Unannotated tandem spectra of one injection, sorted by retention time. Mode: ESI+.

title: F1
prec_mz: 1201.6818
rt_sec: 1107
masses: [829.407, 830.414, 831.409, 1015.546, 1016.550, 1017.547, 1018.541, 1128.632, 1129.632, 1130.633, 1199.667, 1201.681]
heights: [8, 5, 5, 33, 24, 18, 5, 9, 7, 5, 11, 100]

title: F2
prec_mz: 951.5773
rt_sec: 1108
masses: [178.120, 198.990, 206.152, 234.184, 248.161, 250.178, 260.198, 262.215, 264.065, 265.188, 276.192, 278.208, 284.094, 293.220, 322.108, 322.211, 336.113, 337.120, 338.124, 355.129, 364.141, 365.149, 366.159, 368.127, 383.158, 396.154, 949.573, 951.575]
heights: [3, 3, 4, 4, 3, 4, 4, 5, 3, 3, 5, 7, 4, 5, 3, 3, 8, 8, 6, 4, 10, 8, 7, 5, 5, 7, 14, 100]

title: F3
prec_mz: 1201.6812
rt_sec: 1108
masses: [611.369, 829.409, 830.411, 942.492, 1015.543, 1016.549, 1017.547, 1018.551, 1128.626, 1129.636, 1130.630, 1199.662, 1201.679]
heights: [4, 9, 6, 4, 32, 24, 17, 5, 8, 5, 5, 9, 100]

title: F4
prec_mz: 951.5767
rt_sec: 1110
masses: [198.990, 250.178, 256.059, 260.199, 262.214, 265.191, 276.193, 278.208, 282.077, 284.092, 293.222, 336.110, 337.120, 338.125, 350.139, 351.125, 355.129, 364.143, 365.148, 366.155, 368.125, 382.148, 394.143, 396.158, 413.157, 651.350, 949.567, 951.576]
heights: [4, 4, 3, 3, 5, 4, 5, 7, 3, 4, 5, 6, 4, 5, 4, 3, 3, 8, 10, 8, 4, 3, 3, 5, 3, 3, 15, 100]

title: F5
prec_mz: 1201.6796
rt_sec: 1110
masses: [760.351, 829.404, 830.414, 831.412, 942.491, 1015.542, 1016.547, 1017.545, 1018.548, 1128.631, 1129.627, 1130.633, 1199.668, 1201.679]
heights: [5, 10, 6, 6, 3, 33, 21, 16, 5, 8, 7, 5, 9, 100]

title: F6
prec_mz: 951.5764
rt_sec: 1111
masses: [198.989, 206.151, 248.161, 250.179, 260.198, 262.214, 264.067, 265.190, 276.195, 278.208, 282.076, 284.092, 293.220, 294.179, 322.210, 336.113, 337.117, 338.126, 352.131, 364.141, 365.149, 366.156, 368.125, 382.150, 394.138, 396.155, 949.565, 951.576]
heights: [5, 3, 3, 4, 4, 4, 4, 3, 5, 6, 4, 4, 5, 3, 3, 6, 6, 5, 4, 11, 7, 7, 3, 4, 3, 4, 17, 100]

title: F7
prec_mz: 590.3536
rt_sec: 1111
masses: [86.060, 100.075, 114.091, 128.106, 157.146, 212.200, 227.213, 242.199, 244.214, 245.218, 274.214, 453.751, 504.226]
heights: [7, 3, 4, 3, 31, 4, 12, 3, 100, 14, 7, 5, 5]

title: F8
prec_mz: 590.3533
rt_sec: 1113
masses: [73.052, 86.060, 114.090, 157.146, 158.150, 212.201, 227.212, 244.215, 245.217, 274.213, 504.226]
heights: [4, 9, 5, 32, 5, 4, 14, 100, 16, 10, 8]

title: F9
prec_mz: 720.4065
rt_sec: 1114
masses: [240.232, 284.132, 296.117, 296.195, 297.125, 299.144, 324.150, 325.159, 383.235, 448.379, 579.536, 598.360, 628.360, 629.364, 630.366]
heights: [6, 5, 5, 6, 7, 5, 5, 9, 5, 5, 12, 11, 100, 39, 6]

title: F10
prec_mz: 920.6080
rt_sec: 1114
masses: [311.150, 354.159, 354.209, 356.174, 382.189, 384.207, 453.264, 637.385, 639.400, 665.413, 706.441, 708.457, 734.477, 847.559, 920.611]
heights: [2, 3, 3, 8, 6, 7, 4, 6, 4, 3, 6, 4, 3, 5, 100]

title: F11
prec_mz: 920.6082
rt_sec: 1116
masses: [283.123, 311.153, 354.206, 356.175, 382.188, 384.206, 637.386, 706.447, 708.456, 847.557, 920.609]
heights: [3, 3, 3, 6, 7, 11, 6, 6, 4, 6, 100]

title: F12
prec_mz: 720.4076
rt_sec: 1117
masses: [240.233, 260.081, 296.118, 297.125, 299.141, 325.158, 329.116, 579.533, 598.359, 628.359, 629.360, 630.361]
heights: [6, 5, 7, 7, 6, 6, 6, 10, 10, 100, 42, 6]

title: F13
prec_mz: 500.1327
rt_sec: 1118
masses: [179.063, 193.079, 195.096, 207.094, 209.111, 257.018, 271.033, 275.027, 277.041, 287.038, 289.041, 291.056, 292.030, 293.038, 294.038, 295.036, 301.052, 303.033, 304.037, 305.032, 306.046, 307.053, 308.056, 309.052, 317.049, 318.051, 319.047, 500.133]
heights: [10, 11, 9, 5, 6, 4, 4, 14, 9, 6, 12, 9, 8, 57, 7, 17, 4, 56, 6, 16, 8, 58, 9, 16, 52, 7, 15, 100]

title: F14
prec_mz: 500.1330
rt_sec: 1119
masses: [179.064, 193.080, 195.094, 207.095, 209.111, 257.018, 271.033, 275.027, 277.041, 287.039, 289.043, 291.057, 292.031, 293.038, 294.038, 295.036, 301.054, 303.033, 304.037, 305.032, 306.045, 307.054, 308.055, 309.052, 317.049, 318.050, 319.048, 500.133]
heights: [10, 10, 7, 4, 7, 5, 4, 13, 11, 7, 13, 8, 9, 62, 10, 18, 5, 61, 8, 18, 9, 55, 8, 17, 60, 5, 16, 100]

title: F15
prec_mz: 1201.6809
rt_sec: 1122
masses: [505.157, 574.215, 760.352, 762.346, 829.408, 830.410, 831.411, 942.493, 1015.543, 1016.545, 1017.548, 1018.550, 1128.627, 1129.628, 1130.631, 1201.680]
heights: [2, 1, 4, 2, 11, 6, 4, 3, 32, 25, 18, 5, 7, 6, 4, 100]

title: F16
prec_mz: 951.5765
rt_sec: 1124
masses: [198.991, 234.183, 250.180, 260.199, 262.214, 264.066, 265.189, 276.195, 278.210, 284.091, 293.221, 322.211, 336.111, 337.119, 338.127, 350.135, 351.135, 364.142, 365.150, 366.158, 368.126, 382.152, 383.159, 394.142, 396.157, 651.352, 949.584, 951.579]
heights: [4, 4, 3, 3, 6, 4, 4, 5, 7, 4, 5, 4, 7, 6, 5, 4, 3, 9, 10, 8, 4, 3, 4, 4, 6, 4, 6, 100]

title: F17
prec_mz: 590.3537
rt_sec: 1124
masses: [73.052, 86.060, 86.096, 100.076, 114.091, 127.112, 128.107, 156.138, 157.146, 158.151, 189.136, 201.161, 212.201, 214.180, 227.213, 228.216, 244.215, 245.218, 274.214, 453.750, 454.254, 454.756, 455.752, 504.225, 505.228, 506.224, 508.227, 534.225]
heights: [3, 7, 2, 4, 4, 3, 2, 2, 29, 4, 4, 3, 3, 3, 12, 2, 100, 14, 10, 4, 3, 3, 2, 6, 3, 2, 2, 4]

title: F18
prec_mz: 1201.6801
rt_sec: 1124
masses: [505.156, 760.355, 761.354, 762.355, 829.407, 830.413, 831.415, 942.493, 1015.547, 1016.549, 1017.549, 1018.553, 1019.552, 1128.634, 1129.627, 1130.635, 1201.684]
heights: [2, 4, 2, 2, 9, 5, 3, 2, 25, 19, 13, 4, 3, 7, 5, 4, 100]

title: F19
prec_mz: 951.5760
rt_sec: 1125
masses: [206.152, 234.183, 250.177, 260.198, 262.214, 264.067, 265.188, 266.081, 276.194, 278.209, 282.076, 284.092, 293.220, 322.211, 336.112, 337.117, 338.127, 350.137, 364.143, 365.149, 366.157, 368.124, 382.154, 394.140, 396.155, 651.350, 949.581, 951.578]
heights: [3, 3, 4, 4, 5, 4, 3, 3, 5, 6, 3, 3, 6, 3, 5, 6, 4, 4, 9, 9, 8, 4, 3, 4, 5, 3, 5, 100]

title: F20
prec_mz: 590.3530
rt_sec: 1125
masses: [73.052, 86.060, 86.097, 88.076, 100.076, 114.092, 127.112, 128.109, 156.139, 157.146, 158.150, 189.136, 201.160, 212.201, 214.181, 227.212, 228.214, 244.215, 245.218, 274.212, 453.748, 454.251, 504.226, 505.229, 506.230, 508.225, 534.225]
heights: [3, 8, 3, 2, 3, 4, 3, 3, 2, 30, 5, 3, 2, 3, 3, 14, 3, 100, 16, 7, 3, 2, 6, 4, 4, 2, 2]

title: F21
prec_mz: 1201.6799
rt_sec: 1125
masses: [487.150, 760.354, 761.357, 762.349, 829.410, 830.413, 831.415, 942.498, 943.495, 1015.546, 1016.547, 1017.549, 1018.555, 1019.544, 1128.631, 1129.634, 1130.636, 1201.684]
heights: [2, 3, 2, 2, 10, 5, 4, 4, 2, 35, 25, 18, 5, 3, 9, 5, 5, 100]

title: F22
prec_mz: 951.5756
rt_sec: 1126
masses: [198.989, 234.183, 248.162, 250.177, 260.198, 262.214, 264.065, 265.188, 266.079, 276.193, 278.208, 282.077, 284.092, 293.220, 322.210, 336.111, 337.117, 338.125, 350.138, 364.141, 365.149, 366.156, 368.124, 394.139, 396.155, 397.160, 949.581, 951.576]
heights: [4, 4, 4, 6, 6, 7, 5, 5, 4, 6, 8, 5, 5, 7, 4, 9, 7, 7, 4, 16, 14, 10, 5, 5, 7, 4, 5, 100]

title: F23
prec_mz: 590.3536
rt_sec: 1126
masses: [73.052, 86.060, 88.075, 100.076, 114.091, 127.111, 128.107, 156.138, 157.146, 158.151, 189.136, 201.158, 212.201, 214.179, 227.211, 228.213, 244.214, 245.218, 274.212, 453.751, 454.251, 504.224, 505.226, 506.229, 508.226, 534.223, 535.224, 536.224]
heights: [2, 6, 2, 3, 4, 3, 2, 3, 34, 4, 4, 2, 4, 3, 15, 2, 100, 12, 9, 3, 3, 8, 4, 4, 2, 3, 2, 2]

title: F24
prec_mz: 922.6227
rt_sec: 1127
masses: [240.232, 262.213, 283.121, 311.152, 326.176, 354.207, 356.173, 357.176, 384.204, 385.207, 425.231, 443.243, 453.262, 454.266, 471.272, 548.334, 621.389, 639.398, 640.402, 667.430, 668.435, 708.456, 709.460, 736.486, 737.491, 849.571, 850.574, 922.622]
heights: [3, 2, 3, 5, 4, 6, 13, 2, 24, 3, 5, 3, 8, 2, 5, 2, 3, 12, 4, 5, 2, 13, 5, 6, 2, 5, 3, 100]

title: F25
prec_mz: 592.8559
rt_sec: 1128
masses: [73.052, 86.059, 86.097, 100.076, 114.091, 127.112, 128.107, 156.138, 157.146, 158.150, 189.136, 201.160, 212.200, 214.180, 227.213, 228.214, 244.214, 245.217, 274.213, 437.168, 454.251, 454.753, 455.750, 504.225, 505.225, 506.225, 508.225, 536.225]
heights: [4, 8, 3, 4, 4, 4, 4, 3, 31, 6, 3, 2, 3, 4, 14, 2, 100, 19, 9, 2, 2, 3, 3, 5, 4, 6, 4, 2]

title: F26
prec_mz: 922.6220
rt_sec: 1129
masses: [240.232, 262.214, 283.122, 311.153, 326.176, 354.207, 356.173, 384.205, 385.209, 425.232, 443.241, 453.262, 454.264, 471.273, 548.336, 566.347, 621.388, 639.400, 640.403, 667.431, 668.433, 708.457, 709.460, 736.488, 737.491, 849.572, 850.576, 922.623]
heights: [3, 2, 3, 5, 4, 7, 15, 28, 5, 7, 3, 11, 2, 6, 2, 3, 3, 17, 5, 8, 2, 18, 6, 8, 3, 6, 3, 100]

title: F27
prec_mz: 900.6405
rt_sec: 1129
masses: [212.201, 240.232, 241.235, 272.180, 290.190, 300.211, 316.181, 317.184, 318.222, 334.192, 335.195, 344.212, 345.215, 346.219, 362.223, 363.226, 385.239, 388.214, 403.249, 413.270, 431.281, 432.285, 599.407, 600.410, 601.413, 627.438, 628.440, 629.444]
heights: [5, 14, 2, 1, 1, 3, 48, 6, 2, 10, 2, 89, 14, 1, 26, 4, 3, 2, 4, 7, 7, 1, 100, 32, 5, 45, 15, 3]

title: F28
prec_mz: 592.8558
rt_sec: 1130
masses: [73.052, 86.060, 86.096, 88.076, 100.075, 114.091, 127.112, 128.108, 156.137, 157.146, 158.150, 189.135, 201.160, 212.201, 214.180, 227.212, 228.215, 244.215, 245.218, 274.213, 275.218, 454.251, 454.754, 504.224, 505.230, 506.227, 508.227, 535.225]
heights: [3, 7, 3, 2, 3, 5, 3, 2, 3, 34, 6, 4, 2, 4, 3, 16, 4, 100, 20, 7, 2, 2, 3, 5, 4, 5, 3, 2]

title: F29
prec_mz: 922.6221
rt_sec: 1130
masses: [240.232, 262.214, 283.121, 311.152, 326.176, 354.207, 356.174, 357.177, 384.205, 385.208, 425.231, 443.244, 453.263, 454.266, 471.273, 548.337, 566.347, 621.389, 639.399, 640.405, 667.431, 668.434, 708.458, 709.460, 736.488, 737.491, 849.572, 922.624]
heights: [3, 2, 2, 5, 3, 5, 13, 2, 24, 3, 5, 3, 8, 2, 4, 2, 2, 3, 12, 4, 6, 2, 12, 4, 6, 2, 5, 100]

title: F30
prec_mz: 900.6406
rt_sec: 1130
masses: [212.201, 240.232, 241.236, 272.180, 300.213, 316.181, 317.184, 318.222, 334.192, 335.197, 344.213, 345.216, 346.219, 360.181, 362.223, 363.227, 385.239, 388.213, 403.250, 413.271, 431.282, 571.377, 599.407, 600.410, 601.413, 627.438, 628.442, 629.444]
heights: [7, 17, 2, 2, 3, 59, 8, 2, 14, 1, 93, 16, 2, 2, 30, 5, 4, 2, 4, 6, 7, 2, 100, 32, 5, 48, 16, 3]

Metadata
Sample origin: Burkholderia
Acquired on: impact
Preparation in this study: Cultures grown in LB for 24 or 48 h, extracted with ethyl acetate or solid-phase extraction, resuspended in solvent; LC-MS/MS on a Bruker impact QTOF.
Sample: extract: ethyl acetate; strain: Burkholderia cenocepacia K56-2; medium: LB
Title: Burkholderia trimethoprim LB
MassIVE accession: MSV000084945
